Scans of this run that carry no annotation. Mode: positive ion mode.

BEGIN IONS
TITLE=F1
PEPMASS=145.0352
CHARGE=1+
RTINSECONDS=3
122.0192 100
84.9598 12
121.9661 12
97.0075 6
104.0087 3
END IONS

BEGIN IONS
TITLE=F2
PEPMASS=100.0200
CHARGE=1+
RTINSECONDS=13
82.0139 100
58.9983 56
77.0086 32
59.9409 7
83.0145 6
59.9991 5
84.0809 5
84.0445 4
95.0188 4
END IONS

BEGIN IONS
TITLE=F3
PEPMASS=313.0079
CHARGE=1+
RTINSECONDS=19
188.0231 100
172.9526 41
170.0129 32
222.9826 31
154.9416 30
192.0324 29
197.9521 28
206.0340 27
295.0181 19
270.9528 19
189.0268 16
136.9310 16
98.9756 15
215.9626 14
288.9631 6
148.0066 6
116.9862 6
97.9915 6
128.0023 6
214.9636 5
120.9660 5
190.9630 5
END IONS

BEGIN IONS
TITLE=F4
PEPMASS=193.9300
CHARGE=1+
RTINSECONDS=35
135.0440 100
188.9246 48
193.9300 38
58.0656 31
170.9139 22
107.0493 5
END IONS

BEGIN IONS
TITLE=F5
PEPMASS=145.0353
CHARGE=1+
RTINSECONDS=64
122.0192 100
121.9661 12
84.9598 12
97.0078 5
98.0601 4
104.0086 4
END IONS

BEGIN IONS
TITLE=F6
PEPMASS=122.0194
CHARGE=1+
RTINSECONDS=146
122.0193 100
97.0077 19
78.9973 6
99.0033 4
104.0087 4
62.9294 4
100.0243 3
116.9662 3
60.9869 3
80.9453 2
120.0238 1
80.9929 1
80.0498 1
82.0141 1
103.9557 1
END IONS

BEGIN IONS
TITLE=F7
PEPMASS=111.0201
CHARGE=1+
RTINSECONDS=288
88.0043 100
87.0041 72
70.9421 43
97.0096 42
89.0020 26
88.9524 13
77.9989 13
98.0072 10
96.0093 5
56.9653 4
78.9990 3
END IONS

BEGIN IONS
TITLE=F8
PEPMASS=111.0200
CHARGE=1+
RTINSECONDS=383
88.0043 100
97.0096 32
87.0041 31
89.0020 22
70.9421 8
98.0073 7
77.9989 7
78.9990 4
END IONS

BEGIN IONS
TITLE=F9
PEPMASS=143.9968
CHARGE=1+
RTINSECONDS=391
121.9662 100
84.9598 87
122.0192 79
120.9649 65
79.0181 34
116.9718 27
62.9295 18
103.9557 14
88.0232 14
102.9705 13
70.0129 12
120.0236 12
119.9671 10
118.9674 10
61.9283 8
97.0078 8
114.9562 8
115.9638 6
102.9549 5
104.0087 3
56.9653 3
END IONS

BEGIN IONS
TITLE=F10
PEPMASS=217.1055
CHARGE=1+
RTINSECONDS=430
217.1048 100
153.9370 13
135.9263 11
184.9575 5
70.9969 5
END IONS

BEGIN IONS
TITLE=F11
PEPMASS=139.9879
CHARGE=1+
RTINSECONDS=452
116.9720 100
57.9353 17
98.9613 10
139.9880 5
74.0967 5
END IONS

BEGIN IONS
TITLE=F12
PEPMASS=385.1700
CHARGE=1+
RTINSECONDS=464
189.0059 100
385.1681 97
174.9901 46
140.9845 35
185.0108 31
170.9952 29
211.0269 27
209.0108 25
143.0004 23
215.0199 20
203.0215 20
186.9904 19
167.0005 18
131.0005 18
190.9991 18
155.0005 18
223.0268 16
177.0213 16
169.0163 14
197.0110 13
251.0582 13
237.0420 12
END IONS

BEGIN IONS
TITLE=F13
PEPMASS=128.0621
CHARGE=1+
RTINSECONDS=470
118.9676 100
59.9308 98
85.0071 87
128.0626 26
104.9519 23
86.9412 22
55.9350 22
120.9650 13
57.9353 10
116.9721 10
87.0191 10
59.0610 7
117.9595 6
100.9573 5
85.0397 4
76.0021 4
117.9760 4
119.9676 4
85.0764 3
83.0862 3
END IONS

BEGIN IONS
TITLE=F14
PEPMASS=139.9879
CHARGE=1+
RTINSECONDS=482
116.9720 100
57.9353 18
98.9614 10
139.9880 6
74.0967 5
END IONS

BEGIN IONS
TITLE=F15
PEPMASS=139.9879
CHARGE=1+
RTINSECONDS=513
116.9720 100
57.9353 16
98.9613 9
74.0967 9
139.9880 5
END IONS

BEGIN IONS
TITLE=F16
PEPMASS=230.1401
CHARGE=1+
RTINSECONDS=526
230.1424 100
148.0872 15
133.8221 7
57.0261 7
END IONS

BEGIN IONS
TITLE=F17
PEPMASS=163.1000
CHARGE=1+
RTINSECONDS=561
163.0978 100
113.9638 78
131.9742 24
72.9374 22
105.0335 9
122.0709 8
90.9476 7
147.0918 4
121.0764 3
136.0872 2
END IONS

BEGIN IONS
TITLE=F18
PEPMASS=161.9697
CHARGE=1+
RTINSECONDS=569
111.9689 100
122.0838 99
158.9550 78
107.0062 73
END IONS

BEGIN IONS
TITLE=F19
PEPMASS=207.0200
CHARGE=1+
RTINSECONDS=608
115.9641 100
133.9747 22
184.0014 11
165.9907 8
156.9910 5
END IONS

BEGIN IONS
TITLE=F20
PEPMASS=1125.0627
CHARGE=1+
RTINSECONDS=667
559.5172 100
985.8702 12
560.5211 10
529.7536 9
575.1434 8
940.7838 7
127.8663 6
108.9519 6
80.8797 5
61.9772 5
53.0732 5
END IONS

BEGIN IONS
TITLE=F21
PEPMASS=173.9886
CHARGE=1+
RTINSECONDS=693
132.0810 100
118.9672 91
146.9398 29
END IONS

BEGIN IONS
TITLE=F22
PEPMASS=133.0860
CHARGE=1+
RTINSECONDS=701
89.0021 100
89.0598 83
64.9277 58
123.9645 48
98.0074 33
117.9602 16
90.0008 10
133.0851 9
118.9679 4
86.0617 4
59.9311 3
END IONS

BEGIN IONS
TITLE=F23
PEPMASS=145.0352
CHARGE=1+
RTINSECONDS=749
122.0193 100
121.9662 71
84.9599 13
62.9295 13
103.9556 9
126.9554 8
118.9676 6
55.9348 5
72.9374 5
104.0086 5
97.0078 4
90.9477 4
END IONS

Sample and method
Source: Mus musculus
Acquired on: Q Exactive
Preparation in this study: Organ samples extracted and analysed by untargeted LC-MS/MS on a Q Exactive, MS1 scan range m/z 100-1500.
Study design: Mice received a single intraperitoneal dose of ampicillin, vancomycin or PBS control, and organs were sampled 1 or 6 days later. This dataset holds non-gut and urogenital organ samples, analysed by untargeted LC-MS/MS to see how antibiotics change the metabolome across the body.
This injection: sex: female; material: brain
Study: ABX 3D Mouse Plates 22-28
Tags: 3DMouse
